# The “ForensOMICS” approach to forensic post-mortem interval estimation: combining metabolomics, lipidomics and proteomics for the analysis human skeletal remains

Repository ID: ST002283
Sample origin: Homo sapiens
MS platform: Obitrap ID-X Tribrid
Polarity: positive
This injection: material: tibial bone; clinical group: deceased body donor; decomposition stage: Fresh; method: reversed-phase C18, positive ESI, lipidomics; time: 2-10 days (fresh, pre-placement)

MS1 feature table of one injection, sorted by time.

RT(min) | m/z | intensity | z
10.51 | 563.737 | 9.3e5 | -
10.51 | 988.854 | 9.2e5 | -
10.51 | 819.707 | 7.2e5 | 1
10.51 | 994.751 | 6.5e5 | -
10.52 | 647.576 | 2.0e6 | -
10.52 | 583.410 | 1.2e6 | -
10.52 | 853.769 | 6.8e5 | -
10.52 | 504.368 | 6.7e5 | -
10.52 | 666.466 | 6.7e5 | -
10.53 | 811.721 | 1.8e6 | 1
10.53 | 687.569 | 9.0e5 | -
10.53 | 1022.895 | 6.6e5 | -
10.54 | 764.674 | 2.0e6 | 1
10.54 | 664.603 | 1.1e6 | -
10.54 | 682.613 | 7.1e5 | -
10.54 | 823.074 | 7.0e5 | -
10.55 | 648.579 | 1.3e6 | -
10.55 | 923.810 | 6.9e5 | -
10.56 | 810.718 | 3.3e6 | -
10.56 | 932.137 | 7.9e5 | -
10.56 | 841.688 | 1.4e6 | -
10.56 | 790.690 | 9.9e5 | -
10.56 | 1055.297 | 9.5e5 | 1
10.56 | 727.623 | 9.1e5 | -
10.57 | 867.704 | 3.2e6 | 1
10.57 | 948.822 | 1.5e6 | -
10.57 | 1054.297 | 7.9e5 | -
10.58 | 922.804 | 1.4e6 | -
10.58 | 900.765 | 9.4e5 | 1
10.58 | 612.427 | 7.8e5 | -
10.60 | 920.789 | 3.0e6 | 1
10.60 | 842.691 | 6.7e5 | -
10.60 | 852.764 | 8.4e5 | -
10.62 | 804.671 | 6.8e5 | -
10.62 | 925.745 | 6.5e5 | -
10.63 | 879.784 | 2.2e6 | -
10.64 | 788.676 | 2.8e6 | 1
10.65 | 708.629 | 2.6e6 | 1
10.66 | 651.790 | 7.3e5 | -
10.66 | 981.820 | 6.7e5 | -
10.66 | 594.947 | 6.6e5 | -
10.67 | 552.352 | 1.1e6 | -
10.67 | 652.660 | 9.1e5 | -
10.67 | 665.797 | 7.5e5 | -
10.68 | 878.780 | 3.1e6 | -
10.68 | 523.336 | 1.1e6 | -
10.69 | 989.677 | 8.3e5 | -
10.69 | 814.692 | 1.7e6 | 1
10.69 | 939.831 | 1.1e6 | -
10.69 | 986.839 | 7.7e5 | -
10.71 | 905.799 | 2.4e6 | -
10.71 | 968.166 | 1.2e6 | -
10.71 | 754.474 | 7.5e5 | -
10.71 | 929.720 | 7.4e5 | -
10.73 | 894.724 | 3.3e6 | -
10.73 | 941.770 | 1.6e6 | -
10.73 | 887.731 | 1.5e6 | -
10.73 | 877.768 | 1.5e6 | -
10.73 | 950.837 | 1.2e6 | -
10.73 | 637.115 | 7.4e5 | -
10.73 | 994.751 | 6.8e5 | -
10.74 | 553.725 | 1.4e6 | -
10.74 | 930.811 | 1.2e6 | 1
10.74 | 664.661 | 1.1e6 | 1
10.74 | 727.623 | 7.6e5 | -
10.76 | 876.765 | 2.0e6 | -
10.76 | 798.501 | 8.0e5 | -
10.77 | 724.645 | 1.9e6 | 1
10.77 | 643.406 | 1.5e6 | -
10.77 | 965.850 | 1.4e6 | -
10.77 | 868.787 | 1.2e6 | -
10.79 | 902.781 | 1.3e6 | 1
10.79 | 919.734 | 2.7e6 | 1
10.79 | 750.661 | 1.6e6 | 1
10.79 | 383.332 | 8.1e5 | -
10.79 | 954.150 | 6.7e5 | -
10.79 | 577.367 | 6.5e5 | -
10.80 | 850.749 | 1.4e6 | 1
10.80 | 888.611 | 8.2e5 | -
10.81 | 854.744 | 2.0e6 | -
10.86 | 1129.316 | 8.7e5 | 1
10.86 | 1128.316 | 7.2e5 | -
10.89 | 601.519 | 2.1e6 | 1
10.89 | 885.783 | 1.4e6 | -
10.89 | 900.803 | 1.0e6 | 1
10.89 | 551.504 | 9.4e5 | -
10.89 | 577.520 | 8.3e5 | -
10.89 | 932.137 | 7.9e5 | -
10.90 | 874.786 | 2.1e6 | 1
10.92 | 899.764 | 2.7e6 | -
10.92 | 953.650 | 6.4e5 | -
10.95 | 717.600 | 1.1e6 | 1
10.96 | 743.616 | 2.9e6 | -
10.96 | 856.702 | 2.2e6 | -
10.96 | 842.743 | 2.0e6 | 1
10.96 | 808.702 | 1.1e6 | -
10.96 | 830.687 | 7.4e5 | -
10.99 | 873.713 | 1.7e6 | 1
10.99 | 744.620 | 1.2e6 | -
10.99 | 678.676 | 8.2e5 | 1
10.99 | 874.756 | 1.4e6 | -
10.99 | 857.705 | 1.2e6 | -
10.99 | 899.727 | 7.4e5 | 1
10.99 | 910.747 | 6.9e5 | 1
11.00 | 882.718 | 2.6e6 | 1
11.01 | 769.631 | 2.7e6 | 1
11.03 | 843.704 | 9.9e5 | 1
11.04 | 680.807 | 7.3e5 | -
11.05 | 795.647 | 2.2e6 | 1
11.06 | 906.811 | 1.7e6 | -
11.06 | 908.734 | 1.2e6 | 1
11.06 | 569.069 | 8.0e5 | -
11.06 | 911.711 | 7.7e5 | -
11.07 | 949.826 | 9.0e5 | -
11.08 | 598.420 | 6.5e5 | -
11.09 | 948.820 | 1.2e6 | -
11.10 | 900.772 | 1.1e6 | -
11.10 | 976.852 | 1.1e6 | 1
11.10 | 974.837 | 6.6e5 | 1
11.12 | 664.459 | 7.4e5 | -
11.12 | 627.771 | 6.9e5 | -
11.13 | 821.663 | 1.8e6 | 1
11.13 | 607.764 | 1.1e6 | -
11.13 | 915.763 | 8.4e5 | -
11.13 | 510.034 | 7.3e5 | 3
11.13 | 607.095 | 2.0e6 | -
11.13 | 932.826 | 1.6e6 | -
11.13 | 483.879 | 1.0e6 | -
11.13 | 523.336 | 9.7e5 | -
11.13 | 536.404 | 8.6e5 | -
11.13 | 972.857 | 8.2e5 | -
11.13 | 994.752 | 7.1e5 | -
11.14 | 870.751 | 2.4e6 | 1
11.14 | 942.781 | 1.2e6 | -
11.14 | 966.860 | 1.0e6 | -
11.15 | 847.678 | 7.9e5 | 1
11.19 | 990.868 | 7.1e5 | -
11.20 | 965.857 | 3.1e6 | -
11.20 | 941.778 | 2.5e6 | -
11.20 | 367.337 | 8.3e5 | -
11.21 | 868.738 | 3.4e6 | 1
11.21 | 752.676 | 2.3e6 | 1
11.21 | 636.446 | 1.2e6 | -
11.21 | 726.661 | 7.2e5 | -
11.22 | 970.840 | 6.4e5 | 1
11.23 | 583.410 | 1.1e6 | -
11.23 | 549.062 | 9.7e5 | -
11.24 | 778.692 | 3.4e6 | 1
11.24 | 607.430 | 2.3e6 | -
11.24 | 534.387 | 1.1e6 | -
11.24 | 708.512 | 9.7e5 | 1
11.24 | 596.378 | 9.1e5 | -
11.24 | 627.102 | 8.4e5 | -
11.24 | 783.648 | 7.7e5 | -
11.24 | 613.096 | 6.7e5 | -
11.25 | 593.089 | 1.2e6 | -
11.25 | 491.876 | 1.1e6 | -
11.25 | 554.394 | 6.8e5 | -
11.26 | 878.780 | 1.7e6 | 1
11.26 | 806.722 | 1.6e6 | 1
11.26 | 933.830 | 1.1e6 | -
11.27 | 804.707 | 2.5e6 | -
11.27 | 710.645 | 1.6e6 | 1
11.27 | 894.754 | 1.5e6 | -
11.27 | 682.614 | 1.2e6 | 1
11.27 | 907.815 | 9.5e5 | -
11.27 | 419.317 | 8.3e5 | -
11.27 | 904.796 | 1.6e6 | 1
11.27 | 923.844 | 1.2e6 | -
11.27 | 832.739 | 1.1e6 | 1
11.27 | 887.751 | 1.1e6 | -
11.27 | 950.863 | 7.5e5 | -
11.29 | 858.718 | 2.9e6 | 1
11.29 | 805.711 | 1.3e6 | -
11.29 | 651.790 | 7.5e5 | -
11.29 | 901.709 | 6.7e5 | 1
11.30 | 922.761 | 3.4e6 | -
11.30 | 925.783 | 3.1e6 | 1
11.30 | 886.747 | 1.6e6 | -
11.30 | 539.719 | 6.4e5 | -
11.31 | 950.799 | 1.9e6 | 1
11.31 | 830.722 | 9.7e5 | 1
11.32 | 949.862 | 2.7e6 | -
11.32 | 548.394 | 2.5e6 | -
11.32 | 927.725 | 9.0e5 | 1
11.32 | 974.874 | 6.6e5 | -
11.37 | 563.069 | 2.2e6 | -
11.37 | 567.027 | 9.0e5 | -
11.38 | 578.413 | 1.4e6 | -
11.39 | 537.677 | 9.8e5 | -
11.40 | 938.780 | 1.8e6 | 1
11.40 | 552.687 | 8.4e5 | 3
11.41 | 912.762 | 3.1e6 | 1
11.41 | 894.753 | 1.7e6 | 1
11.41 | 889.689 | 9.8e5 | 1
11.41 | 567.361 | 7.8e5 | -
11.42 | 858.717 | 1.3e6 | -
11.42 | 948.784 | 1.1e6 | 1
11.42 | 666.467 | 9.6e5 | -
11.42 | 946.654 | 8.3e5 | -
